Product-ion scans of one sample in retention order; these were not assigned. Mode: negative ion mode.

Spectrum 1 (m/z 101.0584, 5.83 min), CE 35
strong (>30%): 101.0584
medium (5-30%): 56.9938
weak (<5%): 57.0325 58.0277 60.9909

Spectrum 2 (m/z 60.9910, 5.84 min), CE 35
strong (>30%): 60.9911

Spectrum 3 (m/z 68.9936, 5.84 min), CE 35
strong (>30%): 68.9936
weak (<5%): 50.0017

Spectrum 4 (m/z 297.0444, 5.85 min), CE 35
strong (>30%): 149.0071 264.9821 297.0445
medium (5-30%): 150.0067 223.0255 265.9824 281.0133 282.9927
weak (<5%): 74.9885 92.9989 282.0130

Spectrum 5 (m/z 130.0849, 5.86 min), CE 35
strong (>30%): 130.0849
weak (<5%): 59.0118 87.0427 88.0379

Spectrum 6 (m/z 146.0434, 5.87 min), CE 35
strong (>30%): 102.0537 128.0329 146.0434
weak (<5%): 103.0569 129.0366

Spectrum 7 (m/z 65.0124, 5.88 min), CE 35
strong (>30%): 65.0124
weak (<5%): 64.0046

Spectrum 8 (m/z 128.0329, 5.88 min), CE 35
strong (>30%): 128.0329
medium (5-30%): 85.0271
weak (<5%): 57.0323 71.0478 85.0635 88.1121 88.9195

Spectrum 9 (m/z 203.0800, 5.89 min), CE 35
strong (>30%): 74.0226 116.0482 203.0803
medium (5-30%): 72.0069 117.0514 142.0637 159.0902
weak (<5%): 186.0535

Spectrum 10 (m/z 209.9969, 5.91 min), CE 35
strong (>30%): 68.9936 166.0513 166.9916
medium (5-30%): 62.9474 121.0272 134.0539 142.9895 170.9858

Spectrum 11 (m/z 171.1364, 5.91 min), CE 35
strong (>30%): 78.9568 171.1365
medium (5-30%): 114.0536 127.0488 127.0741
weak (<5%): 96.0431 96.9577 96.9672 99.0540 125.0333

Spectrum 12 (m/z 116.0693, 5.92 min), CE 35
strong (>30%): 116.0694
medium (5-30%): 72.0434 73.0274 98.0225
weak (<5%): 60.9909 70.0275 71.0116 83.0115 99.0065 99.9233

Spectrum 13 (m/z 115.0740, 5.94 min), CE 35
strong (>30%): 115.0741
medium (5-30%): 71.0117 72.0433 83.0116 98.0224
weak (<5%): 59.0117 70.0277

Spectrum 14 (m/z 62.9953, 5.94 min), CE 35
strong (>30%): 61.9863
medium (5-30%): 62.9953
weak (<5%): 62.9832

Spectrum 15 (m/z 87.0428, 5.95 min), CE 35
strong (>30%): 87.0429
weak (<5%): 59.0117 72.0624

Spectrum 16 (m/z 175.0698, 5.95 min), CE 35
strong (>30%): 88.0381
medium (5-30%): 58.0278 60.0345 61.0185 71.0116 74.0225 87.0541 90.0448 101.0697 114.0173 114.0448 115.0014 131.0437 132.0553 145.0594 158.0345 175.0703
weak (<5%): 59.0119 89.0412 96.9906 113.0694 130.0485

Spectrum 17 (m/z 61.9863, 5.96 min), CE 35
strong (>30%): 61.9863
weak (<5%): 51.9822

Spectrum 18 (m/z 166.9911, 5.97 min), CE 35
strong (>30%): 68.9936
medium (5-30%): 166.9911

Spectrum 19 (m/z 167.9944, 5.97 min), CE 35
strong (>30%): 68.9936
weak (<5%): 69.9969

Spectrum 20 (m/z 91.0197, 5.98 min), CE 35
strong (>30%): 74.9886 91.0198
medium (5-30%): 59.9652 75.9600
weak (<5%): 75.9880

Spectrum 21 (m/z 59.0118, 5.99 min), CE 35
strong (>30%): 59.0118
weak (<5%): 57.9737

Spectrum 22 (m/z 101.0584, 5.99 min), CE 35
strong (>30%): 101.0585
medium (5-30%): 56.9938
weak (<5%): 57.0326 58.0279 60.9909

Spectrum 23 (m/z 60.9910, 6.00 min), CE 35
strong (>30%): 60.9911

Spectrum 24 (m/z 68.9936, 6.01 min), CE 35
strong (>30%): 68.9936
weak (<5%): 50.0018 50.9181

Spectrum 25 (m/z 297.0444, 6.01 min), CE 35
strong (>30%): 149.0071 264.9821 281.0138 297.0446
medium (5-30%): 150.0069 223.0254 265.9822 282.0153 282.9926
weak (<5%): 74.9883 92.9987

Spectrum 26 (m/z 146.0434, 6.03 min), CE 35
strong (>30%): 102.0537 128.0329 146.0435
medium (5-30%): 103.0568
weak (<5%): 129.0363

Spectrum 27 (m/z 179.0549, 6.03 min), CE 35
strong (>30%): 60.0345 90.0448 91.0482 179.0549
medium (5-30%): 59.0118 61.0185 73.0272 74.0217 100.0008 117.0272 117.0548 118.0112 134.0620 135.0651 161.0437
weak (<5%): 73.0183 89.0221 116.0514 131.0323

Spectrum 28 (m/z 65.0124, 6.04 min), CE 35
strong (>30%): 65.0124
weak (<5%): 64.0047

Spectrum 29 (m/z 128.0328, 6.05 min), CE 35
strong (>30%): 128.0329
weak (<5%): 85.0273

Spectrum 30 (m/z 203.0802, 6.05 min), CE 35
strong (>30%): 74.0226 116.0482 203.0801
medium (5-30%): 72.0070 117.0516 142.0638 159.0903
weak (<5%): 130.0635 143.0671 186.0538

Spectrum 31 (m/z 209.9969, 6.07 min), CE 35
strong (>30%): 68.9935 166.0525
medium (5-30%): 73.0464 166.9910

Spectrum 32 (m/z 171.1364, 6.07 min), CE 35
strong (>30%): 78.9568 171.1365
medium (5-30%): 114.0537 127.0488 127.0739
weak (<5%): 96.0430 96.9577 96.9672 99.0541 111.0173 128.0330 128.0439

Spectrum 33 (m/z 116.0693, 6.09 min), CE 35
strong (>30%): 116.0693
weak (<5%): 71.0117 72.0433 73.0273 83.0116 98.0224 99.0063

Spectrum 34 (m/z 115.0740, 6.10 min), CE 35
strong (>30%): 115.0741
medium (5-30%): 71.0115 72.0432 83.0114 98.0225
weak (<5%): 76.9077 99.8722 104.8658

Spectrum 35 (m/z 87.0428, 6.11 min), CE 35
strong (>30%): 87.0429
weak (<5%): 52.9414 82.9869

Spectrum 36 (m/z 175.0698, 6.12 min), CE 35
strong (>30%): 88.0381
medium (5-30%): 58.0278 60.0345 61.0185 71.0117 74.0226 87.0542 90.0447 114.0174 114.0446 115.0012 131.0436 132.0552 145.0594
weak (<5%): 59.0119 59.0310 96.9908 101.0696 113.0695 130.0486 158.0345 175.0703

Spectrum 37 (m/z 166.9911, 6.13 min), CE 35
strong (>30%): 68.9936
medium (5-30%): 166.9909

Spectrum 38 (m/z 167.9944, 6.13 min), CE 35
strong (>30%): 68.9936
weak (<5%): 69.9969

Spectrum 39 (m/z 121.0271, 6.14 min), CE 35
strong (>30%): 93.0323 121.0271
medium (5-30%): 94.0356
weak (<5%): 71.0117

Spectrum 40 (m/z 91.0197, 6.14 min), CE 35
strong (>30%): 74.9885 91.0198
medium (5-30%): 75.9600
weak (<5%): 59.9653 75.9881

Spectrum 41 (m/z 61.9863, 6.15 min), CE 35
strong (>30%): 60.9911 61.9863

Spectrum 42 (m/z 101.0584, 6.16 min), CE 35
strong (>30%): 101.0585
medium (5-30%): 56.9938
weak (<5%): 57.0323 60.9909

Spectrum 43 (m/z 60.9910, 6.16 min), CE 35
strong (>30%): 60.9911

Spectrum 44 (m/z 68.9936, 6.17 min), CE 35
strong (>30%): 68.9936
weak (<5%): 68.0121

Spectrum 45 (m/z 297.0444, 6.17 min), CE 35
strong (>30%): 149.0071 264.9822 281.0134 297.0446
medium (5-30%): 150.0066 223.0256 265.9828 282.0143 282.9924
weak (<5%): 74.9882 92.9989

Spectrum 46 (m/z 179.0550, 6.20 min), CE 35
strong (>30%): 60.0345 90.0448 91.0481 117.0273 179.0547
medium (5-30%): 59.0118 61.0185 73.0272 74.0217 89.0220 100.0007 118.0113 119.0480 134.0619 135.0653 161.0439 163.0376
weak (<5%): 72.0067 73.0182 116.0510 117.0547 131.0324

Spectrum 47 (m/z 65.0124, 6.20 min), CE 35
strong (>30%): 65.0124
weak (<5%): 64.0046

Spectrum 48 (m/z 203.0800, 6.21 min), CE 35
strong (>30%): 72.0069 74.0225 116.0482 203.0802
medium (5-30%): 87.0539 88.0381 114.0173 117.0518 142.0638 159.0903 184.0698 186.0538 186.0773
weak (<5%): 70.0274 88.9500 89.0607 96.0066 143.0667

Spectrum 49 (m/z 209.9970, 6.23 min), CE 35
strong (>30%): 68.9937 166.0522 166.9909
medium (5-30%): 104.9951 161.0466 170.9838 195.2112

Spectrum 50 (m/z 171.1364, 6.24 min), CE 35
strong (>30%): 78.9568 171.1365
medium (5-30%): 114.0536 127.0490 127.0741
weak (<5%): 96.9577 96.9671 99.0542 109.0384 128.0325 143.0435

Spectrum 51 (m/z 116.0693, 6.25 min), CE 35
strong (>30%): 116.0693
weak (<5%): 73.0272

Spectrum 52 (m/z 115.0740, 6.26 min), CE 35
strong (>30%): 115.0740
medium (5-30%): 71.0116 83.0114
weak (<5%): 65.0685 65.8907

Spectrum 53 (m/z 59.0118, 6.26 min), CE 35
strong (>30%): 59.0118
weak (<5%): 57.9737

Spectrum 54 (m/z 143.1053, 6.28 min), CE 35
strong (>30%): 143.1053
medium (5-30%): 100.0745
weak (<5%): 82.0275 83.0116 99.0427 99.9231 100.0205 116.0695

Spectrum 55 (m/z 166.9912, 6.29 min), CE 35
strong (>30%): 68.9936
medium (5-30%): 166.9913

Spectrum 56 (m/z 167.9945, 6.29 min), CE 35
strong (>30%): 68.9936
weak (<5%): 69.9969

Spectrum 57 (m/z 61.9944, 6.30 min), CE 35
strong (>30%): 60.9911 61.9863

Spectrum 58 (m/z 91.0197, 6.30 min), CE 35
strong (>30%): 74.9886 91.0198
medium (5-30%): 59.9652 75.9600
weak (<5%): 75.9882

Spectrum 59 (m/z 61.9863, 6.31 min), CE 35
strong (>30%): 60.9911 61.9863

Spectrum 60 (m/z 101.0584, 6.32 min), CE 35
strong (>30%): 101.0585
medium (5-30%): 56.9938
weak (<5%): 57.0326 60.9910

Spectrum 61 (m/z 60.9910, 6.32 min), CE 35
strong (>30%): 60.9911

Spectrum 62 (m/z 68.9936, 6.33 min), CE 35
strong (>30%): 68.9936
weak (<5%): 50.0015

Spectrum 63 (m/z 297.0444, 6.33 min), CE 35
strong (>30%): 149.0071 264.9823 297.0446
medium (5-30%): 150.0067 265.9828 281.0132 282.9932
weak (<5%): 74.9883 223.0262 282.0133

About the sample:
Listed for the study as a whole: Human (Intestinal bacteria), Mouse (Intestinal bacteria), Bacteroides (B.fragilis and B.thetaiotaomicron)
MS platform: Thermo Q-Exactive HF
Method: HILIC-HRMS
Material: microbial cells
Treatment: 13C-labelled inulin tracer
Time: 24 h
Dataset: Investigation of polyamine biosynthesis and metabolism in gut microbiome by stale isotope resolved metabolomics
